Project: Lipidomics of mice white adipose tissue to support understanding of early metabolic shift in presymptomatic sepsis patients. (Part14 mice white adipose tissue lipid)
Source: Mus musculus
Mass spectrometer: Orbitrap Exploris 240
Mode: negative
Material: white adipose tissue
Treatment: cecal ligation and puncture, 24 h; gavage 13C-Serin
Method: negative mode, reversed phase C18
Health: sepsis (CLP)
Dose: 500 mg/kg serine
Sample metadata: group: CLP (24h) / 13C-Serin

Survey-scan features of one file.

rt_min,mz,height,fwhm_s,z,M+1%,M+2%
6.31,871.533,1.7e6,6,1,45,15
6.32,826.560,3.3e6,7,1,48,16
6.34,817.157,1.7e6,6,1,79,65
6.36,570.474,6.4e6,6,1,37,9
6.36,649.333,1.3e6,7,1,36,63
6.36,659.362,1.1e6,7,1,39,33
6.37,638.461,4.4e6,7,1,40,8
6.37,560.445,3.3e6,7,1,35,33
6.37,524.468,2.1e6,6,1,39,7
6.37,587.464,2.0e6,6,1,38,9
6.42,618.450,1.7e6,7,1,42,10
6.46,744.497,2.9e6,18,1,52,-
6.51,828.094,7.3e6,5,1,72,59
6.51,818.065,5.4e6,5,1,63,69
6.51,799.142,3.8e6,5,1,77,58
6.51,746.167,3.5e6,6,1,71,59
6.53,719.148,6.4e6,5,1,57,75
6.53,755.174,1.8e6,5,1,62,44
6.54,797.164,7.0e6,5,1,61,-
6.54,729.177,3.4e6,7,1,64,59
6.54,740.547,1.7e6,8,1,46,13
6.55,800.544,7.7e6,8,1,51,14
6.55,202.079,4.8e6,6,1,11,-
6.55,521.082,1.7e6,6,1,50,34
6.56,593.122,2.3e8,6,1,58,43
6.56,683.172,3.8e7,6,1,64,48
6.56,639.127,7.6e6,6,1,62,43
6.56,203.087,1.5e6,6,-,-,-
6.60,546.189,5.4e6,8,1,29,105
6.60,550.183,1.6e6,8,1,36,-
6.60,600.225,1.6e6,8,1,46,61
6.61,591.329,2.3e6,9,-,-,-
6.62,556.217,5.4e6,7,1,33,68
6.62,239.949,1.3e6,8,1,8,30
6.62,235.926,1.1e6,10,-,-,-
6.62,225.897,1.1e6,7,-,-,-
6.63,206.973,1.1e7,10,1,5,2
6.63,644.465,3.1e6,7,1,44,10
6.63,610.253,2.1e6,7,1,43,40
6.63,249.978,1.4e6,9,1,9,-
6.63,221.025,1.4e6,10,1,10,-
6.63,566.246,1.2e6,5,1,33,33
6.64,547.322,3.3e6,5,1,33,6
6.64,531.350,1.9e6,5,1,34,8
6.64,421.226,1.6e6,7,1,35,-
6.64,325.184,1.5e6,7,1,17,5
6.64,311.169,1.4e6,7,1,21,-
6.69,694.481,1.4e7,8,1,45,11
6.71,826.560,1.8e6,11,1,52,-
6.74,747.565,1.1e7,8,1,48,13
6.75,909.549,3.1e6,7,1,54,19
6.80,850.559,1.7e7,8,1,54,19
6.81,918.547,1.2e6,7,1,56,18
6.84,893.155,1.7e6,11,1,78,74
6.86,750.528,2.9e6,9,1,44,13
6.95,720.497,2.4e6,25,1,48,-
6.96,877.578,1.9e6,14,-,-,-
6.96,782.637,1.3e6,8,1,47,11
6.99,876.575,3.5e6,14,-,-,-
6.99,788.544,1.2e6,9,1,50,12
7.05,834.528,3.3e6,9,1,70,27
7.09,670.481,2.2e6,11,1,43,-
7.15,776.544,3.0e7,8,1,47,15
7.15,844.531,1.8e6,9,1,52,18
7.15,730.251,1.2e6,7,1,55,31
7.16,572.489,2.8e6,7,1,38,9
7.16,732.497,2.4e6,8,1,48,14
7.18,585.329,2.3e6,8,1,50,20
7.18,640.476,1.9e6,7,1,40,9
7.23,885.549,2.4e7,7,1,52,17
7.30,826.560,3.4e7,8,1,51,16
7.30,762.507,1.0e7,8,1,51,17
7.30,894.546,1.7e6,9,1,55,17
7.34,670.481,3.5e6,11,1,41,12
7.36,584.489,1.8e6,7,1,38,7
7.39,720.497,1.9e6,15,1,51,27
7.48,747.517,2.8e6,9,1,48,13
7.49,749.581,1.6e6,8,1,51,16
7.51,869.165,1.1e6,7,1,79,94
7.52,743.139,3.1e7,7,1,71,59
7.52,852.575,7.7e6,12,1,50,18
7.52,788.523,6.8e6,8,1,51,15
7.52,833.188,2.7e6,7,1,75,63
7.52,817.156,2.0e6,8,-,-,-
7.52,789.144,1.7e6,7,1,75,59
7.53,818.157,1.7e6,7,1,77,40
7.53,727.108,1.3e6,7,1,63,51
7.55,810.527,2.4e6,9,1,52,18
7.56,803.196,1.8e6,7,1,69,60
7.59,834.565,2.2e6,8,1,53,-
7.61,802.560,3.1e7,11,1,50,14
7.62,870.547,2.0e6,12,1,51,15
7.64,667.141,1.3e7,7,1,63,48
7.64,595.101,3.1e6,8,1,60,42
7.65,902.112,1.4e6,7,1,72,54
7.69,688.492,1.7e6,8,1,42,-
7.75,708.497,2.4e6,9,1,45,12
7.79,734.536,1.1e6,9,1,39,15
7.84,786.528,1.5e6,11,1,50,-
7.85,828.575,1.4e7,10,1,50,15
7.85,743.138,1.6e6,8,1,74,57
7.86,738.507,9.9e6,9,1,49,14
7.90,764.545,1.3e6,7,1,42,12
7.96,746.512,2.2e6,9,1,47,15
7.96,714.507,1.9e6,9,1,45,-
7.99,1032.091,2.4e6,12,1,75,65
7.99,1030.093,1.8e6,12,1,88,-
8.01,941.205,2.0e6,10,1,90,-
8.01,1019.221,1.2e6,10,1,82,-
8.02,1042.120,7.2e6,12,1,67,46
8.02,1040.122,6.5e6,12,1,91,-
8.02,943.204,2.4e6,10,1,65,43
8.02,870.547,1.9e6,10,-,-,-
8.03,951.234,4.6e7,8,1,89,81
8.03,313.078,1.7e7,8,1,23,14
8.03,239.060,1.1e7,8,-,-,-
8.03,223.028,6.5e6,9,-,-,-
8.03,1021.196,5.8e6,10,1,90,80
8.03,387.097,2.1e6,8,1,37,19
8.03,297.047,1.9e6,8,-,-,-
8.03,240.058,1.5e6,8,-,-,-
8.04,802.560,3.0e7,9,1,50,15
8.05,1050.150,9.7e6,10,1,90,79
8.05,1045.118,1.8e6,12,1,48,-
8.06,760.549,2.8e6,10,1,53,-
8.06,461.116,1.2e6,8,1,36,-
8.08,202.079,1.6e6,16,1,15,-
8.11,764.522,6.2e6,9,1,49,16
8.12,797.604,5.1e6,10,1,49,13
8.14,736.550,1.5e6,10,-,-,-
8.15,743.139,4.3e7,8,1,67,57
8.15,789.144,3.2e6,8,1,70,58
8.15,815.178,1.3e6,8,1,77,57
8.16,833.188,4.3e6,9,1,82,68
8.20,790.560,7.7e6,9,1,48,14
8.20,810.565,2.8e6,9,1,49,16
8.20,714.508,2.4e6,9,1,51,15
8.22,828.575,6.6e6,13,1,50,15
8.22,567.088,1.2e6,8,1,46,32
8.25,722.513,1.9e6,10,1,50,14
8.26,667.141,2.0e6,8,1,62,45
8.26,876.470,1.1e6,9,1,54,-
8.28,746.512,3.0e7,9,1,49,14
8.28,814.500,1.8e6,10,1,52,15
8.31,568.495,1.2e6,7,1,39,10
8.38,762.565,1.1e6,24,1,46,-
8.46,740.523,2.9e6,10,1,47,14
8.47,812.543,1.2e6,10,1,51,16
8.48,666.492,1.9e7,7,1,41,9
8.48,687.393,2.4e6,10,1,42,37
8.48,816.575,1.4e6,12,1,53,16
8.49,588.476,1.0e7,8,1,37,33
8.49,615.495,7.3e6,7,1,39,8
8.49,677.364,3.1e6,8,1,40,64
8.51,598.505,1.7e7,8,1,40,9
8.51,552.499,4.1e6,8,1,38,8
8.51,697.422,1.3e6,9,1,46,14
8.52,713.341,1.1e6,9,1,39,93
8.53,772.528,2.4e6,11,1,49,18
8.53,646.481,1.3e6,9,1,38,9
8.59,722.512,1.9e6,10,1,47,19
8.64,812.582,1.3e6,10,1,51,16
8.69,714.508,2.6e6,9,1,48,15
8.69,748.528,2.6e6,11,1,49,14
8.80,672.497,8.8e6,10,1,43,10
8.87,740.523,1.3e6,13,1,48,15
8.94,722.513,3.8e7,9,1,46,12
8.94,854.591,2.4e6,10,1,52,15
8.94,790.500,2.3e6,10,1,48,14
8.94,852.470,1.4e6,10,1,50,17
8.96,692.508,1.3e6,7,1,41,10
8.99,775.596,1.2e6,10,1,48,14
9.04,878.591,4.3e6,10,1,56,20
9.04,817.157,1.8e6,8,1,76,62
9.10,748.528,5.5e6,14,1,48,16
9.11,778.560,1.6e7,11,1,48,14
9.14,846.547,1.2e6,11,1,49,16
9.21,838.559,1.2e6,11,1,57,19
9.32,206.973,5.2e6,139,-,-,-
9.37,873.566,1.7e6,19,-,-,-
9.38,794.547,1.1e6,18,-,-,-
9.40,698.513,2.5e6,14,1,43,-
9.44,804.576,1.2e8,12,1,48,14
9.44,202.079,1.2e6,18,1,13,-
9.51,817.157,2.6e6,10,1,71,66
9.52,872.562,3.3e6,19,-,-,-
9.53,934.533,1.8e6,19,-,-,-
9.56,600.521,2.7e6,9,1,40,8
9.64,572.481,2.3e6,8,1,40,32
9.65,582.510,1.2e7,8,1,39,10
9.65,650.497,3.6e6,8,1,42,10
9.65,599.500,1.3e6,8,-,-,-
9.65,766.539,1.2e6,10,1,53,16
9.66,671.398,1.4e6,9,1,45,36
9.67,788.544,3.0e6,12,1,48,-
9.67,681.427,1.3e6,10,1,46,12
9.71,854.591,1.3e7,11,1,52,16
9.72,790.539,1.0e7,11,1,52,19
9.75,830.591,1.7e7,16,1,51,15
9.77,898.578,1.2e6,17,-,-,-
9.81,803.105,1.7e6,10,1,76,67
10.02,748.528,1.9e6,11,1,49,15
10.12,830.591,9.8e6,12,1,49,15
10.14,965.194,2.2e6,10,1,93,88
10.14,686.513,1.3e6,12,1,46,13
10.14,893.155,1.1e6,11,1,81,73
10.20,716.523,1.6e7,11,1,48,13
10.20,784.510,1.2e6,12,1,51,18
10.26,1025.161,1.6e6,11,1,102,97
10.42,743.139,3.1e6,10,-,-,-
10.45,744.139,2.4e6,9,-,-,-
10.46,745.137,1.9e6,10,1,51,20
10.46,896.496,1.3e6,10,-,-,-
10.47,766.539,2.9e7,10,1,48,14
10.47,1116.139,5.2e6,14,1,69,-
10.47,223.028,5.1e6,10,-,-,-
10.47,1124.169,3.7e6,12,1,96,94
10.47,1107.110,2.5e6,14,1,85,55
10.47,1015.224,2.4e6,10,1,90,-
10.47,1119.137,1.3e6,14,1,57,24
10.48,1025.252,3.0e7,10,1,95,93
10.48,313.078,7.0e6,10,1,23,14
10.48,239.060,6.4e6,10,-,-,-
10.48,1115.141,4.3e6,14,-,-,-
10.48,1095.217,3.2e6,13,1,98,85
10.48,387.097,2.3e6,10,1,34,-
10.48,818.591,2.1e6,13,1,53,14
10.48,834.526,2.0e6,12,1,54,19
10.48,1128.170,1.2e6,11,1,47,-
10.50,742.539,5.7e6,14,1,55,14
10.50,1017.222,2.7e6,10,1,72,-
10.50,1042.242,2.3e6,10,1,88,84
10.50,202.079,1.5e6,12,-,-,-
10.50,1093.239,1.4e6,11,1,96,-
10.51,1114.140,4.7e6,14,-,-,-
10.51,1104.111,2.5e6,14,1,88,-
10.51,1127.170,2.2e6,12,-,-,-
10.52,1106.110,3.2e6,15,-,-,-
10.52,1118.137,2.6e6,14,-,-,-
10.62,792.552,1.6e6,10,1,52,16
10.70,584.526,4.3e6,10,1,42,10
10.70,574.497,1.2e6,10,1,39,35
10.72,788.581,1.7e6,13,1,50,-
10.72,830.591,1.6e6,13,1,50,14
10.84,764.581,1.2e6,13,1,46,14
10.90,818.591,2.2e6,13,1,49,14
10.92,742.539,3.8e6,11,1,49,15
10.99,750.544,7.3e6,11,1,50,14
11.03,774.544,2.6e6,11,1,50,-
11.35,732.314,1.6e6,11,1,42,100
11.52,752.559,1.1e6,13,1,53,16
11.57,742.539,1.2e6,12,1,48,15
11.69,700.528,1.2e7,13,1,43,11
11.77,768.554,1.5e6,12,1,50,-
11.91,750.544,4.6e6,12,1,47,14
12.01,726.544,1.6e6,15,-,-,-
12.08,1011.200,1.2e6,11,1,93,88
12.12,806.591,1.8e6,14,1,49,16
12.47,855.659,1.5e6,13,1,55,19
12.52,832.606,1.4e7,14,1,51,15
12.52,900.594,1.4e6,15,1,52,15
12.74,1011.200,1.8e6,11,1,97,86
12.77,794.570,2.5e6,13,-,-,-
12.80,795.573,1.2e6,13,1,33,-
13.06,965.195,2.8e6,7,1,92,91
13.06,875.144,1.1e6,7,1,83,68
13.16,1188.158,3.7e6,6,1,97,-
13.16,884.638,1.2e6,6,1,61,20
13.18,202.079,5.3e6,5,1,10,-
13.18,1169.243,4.1e6,5,1,91,76
13.18,1180.127,3.8e6,5,1,82,68
13.18,1167.257,2.3e6,6,1,93,-
13.18,203.087,1.7e6,5,-,-,-
13.19,1099.271,5.2e7,4,1,103,99
13.19,239.060,1.8e7,4,-,-,-
13.19,223.028,1.4e7,4,-,-,-
13.19,313.078,6.6e6,4,1,21,12
13.19,1091.241,5.7e6,5,1,75,52
13.19,1089.242,4.4e6,5,1,104,-
13.19,387.097,2.7e6,4,1,29,24
13.19,1116.269,2.6e6,6,1,104,-
13.19,240.058,2.4e6,4,1,12,-
13.19,224.027,1.9e6,4,1,11,-
13.19,241.056,1.8e6,5,-,-,-
13.19,225.025,1.6e6,4,-,-,-
13.19,297.047,1.4e6,4,1,22,-
13.20,744.554,3.3e7,5,1,45,13
13.20,1118.265,3.1e6,5,1,68,38
13.20,1198.188,2.6e6,5,1,106,89
13.20,1178.125,2.4e6,5,1,98,-
13.20,1192.156,2.2e6,6,1,66,35
13.20,1071.167,2.2e6,5,1,94,85
13.20,874.512,1.3e6,5,1,44,19
13.21,965.194,1.2e7,4,1,93,91
13.21,875.144,4.6e6,4,1,85,76
13.21,812.541,3.6e6,5,1,52,17
13.23,770.570,1.3e6,8,1,51,16
13.26,1011.200,2.4e6,5,1,100,86
13.26,843.660,1.7e6,4,1,57,19
13.31,784.345,1.2e6,5,1,45,89
13.36,677.545,1.4e6,5,1,42,9
13.36,609.557,1.2e6,4,1,52,-
13.37,873.670,1.1e7,5,1,54,21
13.37,941.657,1.9e6,5,1,47,17
13.37,612.557,1.3e6,4,1,38,-
13.38,1177.178,1.5e6,29,-,-,-
13.38,846.622,1.4e6,5,1,28,-
13.38,1175.178,1.2e6,21,-,-,-
13.39,1025.161,1.7e7,5,1,100,97
13.39,726.625,2.0e6,4,1,53,15
13.39,870.622,1.5e6,5,1,50,24
13.39,794.612,1.5e6,4,1,43,-
13.40,778.575,4.4e6,4,1,46,14
13.40,847.658,1.1e6,4,1,56,19
13.42,951.233,3.7e6,4,1,88,71
13.42,681.524,1.3e6,4,1,46,15
13.45,1011.200,6.0e6,7,1,97,95
13.46,692.340,1.7e6,3,1,33,27
13.46,708.614,1.6e6,4,1,47,11
13.46,750.584,1.4e6,7,1,44,13
13.47,682.597,2.3e6,6,1,51,11
13.47,672.570,1.2e6,4,1,53,45
13.48,1079.187,1.6e6,3,1,107,95
13.49,965.195,3.0e7,4,1,88,86
13.49,875.144,1.1e7,4,1,77,73
13.49,803.105,1.5e6,4,1,82,69
13.49,893.155,1.2e6,4,-,-,-
13.49,894.156,1.1e6,4,1,83,38
13.50,696.614,1.3e6,4,1,53,12
13.52,680.583,8.3e6,4,1,45,-
13.52,748.570,6.8e6,3,1,44,-
13.52,654.568,3.3e6,4,1,44,11
13.52,722.555,2.6e6,3,1,47,11
13.52,1176.179,1.4e6,21,-,-,-
13.53,951.233,2.2e7,3,1,92,81
13.53,670.554,6.2e6,3,1,68,45
13.53,697.573,3.4e6,3,1,49,-
13.53,644.539,2.5e6,3,1,39,39
13.53,815.178,2.1e6,3,1,83,58
13.53,905.228,1.8e6,4,1,82,77
13.54,206.973,2.5e6,22,-,-,-
13.56,728.559,9.9e6,4,1,45,12
13.56,796.546,1.3e6,5,1,47,15
13.58,1011.199,4.1e6,4,1,93,93
13.60,857.675,3.2e7,4,1,52,17
13.60,202.079,4.2e6,5,1,12,-
13.60,925.662,3.5e6,5,1,55,21
13.60,1272.207,3.2e6,5,1,108,104
13.60,778.575,2.2e6,4,1,60,-
13.60,1265.174,2.1e6,5,1,74,46
13.60,203.087,1.4e6,5,-,-,-
13.61,1173.290,6.1e7,3,1,113,-
13.61,223.028,2.2e7,4,-,-,-
13.61,239.060,2.0e7,3,-,-,-
13.61,313.078,1.0e7,3,1,21,16
13.61,1243.268,3.7e6,5,1,96,77
13.61,1165.260,3.7e6,4,1,80,54
13.61,240.058,3.0e6,4,1,10,-
13.61,224.027,2.8e6,3,1,10,-
13.61,1163.263,2.6e6,4,1,99,-
13.61,1241.277,2.4e6,5,1,109,-
13.61,225.025,2.2e6,3,-,-,-
13.61,297.047,2.2e6,4,1,25,10
13.61,241.056,2.1e6,3,-,-,-
13.61,387.097,1.7e6,3,1,28,15
13.62,706.599,1.3e7,4,1,50,12
13.62,831.659,6.4e6,5,1,53,19
13.62,1190.280,2.1e6,5,1,105,-
13.62,872.682,1.9e6,5,1,53,-
13.62,660.592,1.5e6,4,1,42,-
13.63,834.623,2.7e6,6,1,60,13
13.63,1264.177,2.7e6,5,-,-,-
13.63,1262.178,1.8e6,6,1,119,-
13.64,1116.212,4.9e6,8,1,93,67
13.64,815.178,3.5e6,4,1,76,64
13.64,696.570,2.7e6,5,1,52,42
13.64,743.139,2.2e6,4,1,65,68
13.64,723.589,1.5e6,5,1,35,11
13.65,1115.211,4.2e6,8,-,-,-
13.65,1025.161,2.8e6,8,-,-,-
13.65,774.586,2.2e6,5,1,50,-
13.66,726.625,1.4e6,4,1,49,-
13.69,844.651,2.0e6,4,1,57,17
13.70,860.638,2.0e6,7,1,55,23
13.70,844.606,1.7e6,6,1,53,-
13.71,886.653,2.0e6,5,-,-,-
13.75,910.653,1.4e6,5,1,61,-
13.76,815.178,6.8e6,4,1,81,66
13.76,593.122,4.2e6,4,1,58,38
13.76,905.228,3.9e6,4,1,87,80
13.76,206.973,2.2e6,16,1,4,-
13.77,743.139,1.6e6,4,1,64,53
13.77,639.128,1.5e6,3,1,57,41
13.77,1217.133,1.4e6,4,1,103,-
13.79,696.611,3.2e6,5,1,44,11
13.79,686.586,1.6e6,3,1,47,38
13.82,710.630,5.0e6,4,1,47,10
13.82,778.617,2.9e6,4,1,49,11
13.82,700.601,2.5e6,4,1,47,36
13.82,727.620,1.7e6,4,1,46,14
